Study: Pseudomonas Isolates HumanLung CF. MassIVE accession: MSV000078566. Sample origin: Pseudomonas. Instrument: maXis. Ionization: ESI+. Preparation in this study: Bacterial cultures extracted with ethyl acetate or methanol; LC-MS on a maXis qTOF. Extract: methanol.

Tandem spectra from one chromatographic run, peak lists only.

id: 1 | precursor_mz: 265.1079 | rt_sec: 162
  110.0710,23
  149.0645,22
  206.0838,100
  207.0904,59
  208.1183,22
  218.0839,34
  219.0903,29
  235.0955,24
  247.0864,61
  248.0956,27
//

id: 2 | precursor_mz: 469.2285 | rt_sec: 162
  120.0793,85
  136.0772,100
  175.0740,86
  207.0803,95
  263.1358,87
  267.0991,74
  295.0985,84
  308.1867,78
  439.1273,76
  466.9294,73
//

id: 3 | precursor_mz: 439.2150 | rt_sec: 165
  145.0653,30
  157.1058,43
  289.0096,100
  291.0631,40
  300.1300,31
  307.0170,50
  321.0012,56
  333.9885,99
  334.9941,72
  393.9728,33
//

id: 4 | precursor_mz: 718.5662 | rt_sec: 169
  342.2383,9
  403.1804,8
  542.7190,8
  575.5033,12
  576.5120,10
  577.5173,100
  578.5206,41
  709.3476,9
  716.3066,8
  716.8016,9
//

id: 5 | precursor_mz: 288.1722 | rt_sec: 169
  159.0680,20
  164.1461,20
  172.0762,31
  198.0986,48
  242.1555,46
  249.1633,20
  267.1226,21
  270.1489,100
  271.1520,23
  273.2148,33
//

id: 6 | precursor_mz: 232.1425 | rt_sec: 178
  129.9448,16
  144.0453,35
  148.8606,17
  158.0572,33
  159.0670,100
  161.0838,20
  162.0543,22
  172.0750,55
  186.0911,57
  187.0949,20
//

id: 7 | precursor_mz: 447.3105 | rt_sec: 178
  131.0858,82
  137.1057,82
  216.2042,100
  264.1912,96
  278.1504,100
  300.9449,85
  361.3214,84
  385.0247,96
  407.9927,93
  411.1172,96
//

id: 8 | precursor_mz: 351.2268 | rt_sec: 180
  127.0512,55
  165.1264,58
  169.0044,74
  175.0636,66
  218.1828,62
  256.1078,53
  283.1055,53
  326.1461,60
  342.1511,63
  349.1886,100
//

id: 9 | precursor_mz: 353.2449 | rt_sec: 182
  122.0971,96
  197.0107,62
  209.1012,54
  245.9889,56
  295.1972,67
  307.0980,58
  315.1166,74
  317.0444,66
  351.1836,58
  351.2178,100
//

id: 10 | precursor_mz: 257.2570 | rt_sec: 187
  141.0735,23
  146.0653,22
  154.0638,21
  162.0558,25
  168.9734,26
  172.0721,44
  183.0661,27
  184.0777,40
  198.0909,100
  199.0979,29
//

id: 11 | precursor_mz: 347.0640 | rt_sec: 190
  143.0036,21
  166.9209,21
  168.0151,24
  190.0259,29
  246.0032,100
  247.0042,30
  269.0727,43
  308.0297,21
  328.1887,35
  332.3047,23
//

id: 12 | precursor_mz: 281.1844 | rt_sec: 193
  97.1014,33
  100.0307,29
  107.0857,30
  116.9983,29
  171.0628,100
  175.0583,28
  198.0930,32
  241.9800,41
  242.8412,33
  245.2282,29
//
